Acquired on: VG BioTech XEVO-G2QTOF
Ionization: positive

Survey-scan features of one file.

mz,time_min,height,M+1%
520.340,9.14,2.4e4,29
553.280,9.20,1.6e3,-
497.309,9.20,1.0e3,22
335.258,9.20,9.0e2,32
353.269,9.21,7.5e3,20
261.223,9.21,2.1e3,22
520.341,9.33,2.3e3,31
496.341,9.86,1.1e3,-
149.023,10.09,1.0e3,18
158.961,10.13,9.9e2,-
139.988,10.14,1.2e3,-
490.818,10.17,3.2e3,28
184.985,10.17,1.8e3,-
111.020,10.26,7.3e3,-
112.018,10.26,3.0e3,-
607.255,10.81,1.2e4,34
606.247,10.81,4.7e3,-
639.282,10.90,3.2e3,45
377.326,10.92,1.1e3,26
267.268,10.93,5.2e3,19
626.661,10.94,1.8e3,-
475.378,10.96,3.1e3,35
431.315,10.96,1.4e3,-
457.368,10.96,9.8e2,-
538.442,10.96,9.5e2,-
283.263,10.97,3.9e3,19
671.271,10.97,1.7e3,-
281.247,10.97,1.2e3,-
653.260,10.99,1.0e3,40
637.266,11.00,1.0e4,37
636.257,11.00,3.3e3,-
653.297,11.04,2.7e3,17
654.296,11.04,1.2e3,-
609.272,11.06,1.9e4,-
190.957,11.06,2.9e3,-
608.262,11.06,2.5e3,-
339.345,11.06,1.2e3,-
611.284,11.06,1.2e3,-
147.931,11.07,2.9e3,-
338.341,11.07,2.6e3,-
256.263,11.09,2.9e3,-
270.277,11.09,1.8e3,-
622.274,11.11,2.4e4,-
620.266,11.11,4.3e3,-
610.275,11.13,7.3e3,24
641.261,11.17,1.3e3,-
593.276,11.19,2.8e5,38
592.269,11.19,1.2e4,-
1186.548,11.19,8.6e3,-
591.259,11.19,7.0e3,-
637.266,11.19,6.7e3,15
625.273,11.19,2.2e3,-
637.256,11.21,2.0e3,-
631.233,11.23,1.3e3,50
639.280,11.25,1.4e3,36
338.341,11.31,2.7e3,19
623.287,11.33,4.3e3,42
525.223,11.37,2.6e3,-
607.292,11.42,7.8e4,40
645.247,11.42,7.8e3,-
606.285,11.42,2.6e3,-
310.311,11.48,1.1e3,-
429.239,11.50,4.7e3,11
281.294,11.50,1.2e3,-
135.080,11.50,1.0e3,-
391.284,11.51,4.1e3,24
149.022,11.51,1.6e3,-
897.587,11.55,9.7e2,46
809.539,11.57,2.3e3,53
853.565,11.57,2.1e3,33
765.513,11.59,2.7e3,26
721.491,11.59,2.6e3,44
633.434,11.60,2.7e3,24
721.484,11.60,2.6e3,45
677.461,11.60,2.1e3,67
589.409,11.62,2.1e3,-
545.383,11.62,1.5e3,29
338.342,11.91,1.5e4,24
837.565,11.98,1.1e3,-
881.603,11.99,9.2e2,51
149.930,12.00,2.7e3,3
749.514,12.01,1.4e3,32
881.590,12.02,1.1e3,-
525.228,12.05,1.2e3,-
705.490,12.05,1.1e3,-
465.333,12.15,1.5e3,-
525.227,12.27,1.1e3,-
245.116,12.34,1.1e3,-
188.957,12.37,3.7e3,-
101.071,12.37,2.5e3,-
557.096,12.49,1.3e3,47
85.076,12.53,1.9e3,5
144.982,12.58,2.3e3,-
146.980,12.58,1.1e3,-
102.127,12.61,2.4e3,13
104.107,12.67,1.1e3,-
111.020,12.81,3.9e4,-
112.018,12.81,1.6e4,-
90.506,12.81,6.8e3,-
223.988,12.81,2.6e3,-
113.017,12.81,2.5e3,-
182.961,12.81,1.9e3,-
126.971,12.89,1.2e3,-
165.983,12.93,9.1e2,16
241.883,12.94,1.5e3,-
110.020,12.98,3.7e3,-
89.506,12.98,1.2e3,-
282.908,12.98,9.1e2,-
154.990,13.01,1.9e3,12
182.985,13.07,3.4e3,-
113.963,13.14,1.9e3,-
158.961,13.20,5.1e3,-
130.966,13.23,2.8e3,-
128.950,13.25,1.2e3,-
186.956,13.28,1.7e3,-
118.942,13.96,1.8e3,-
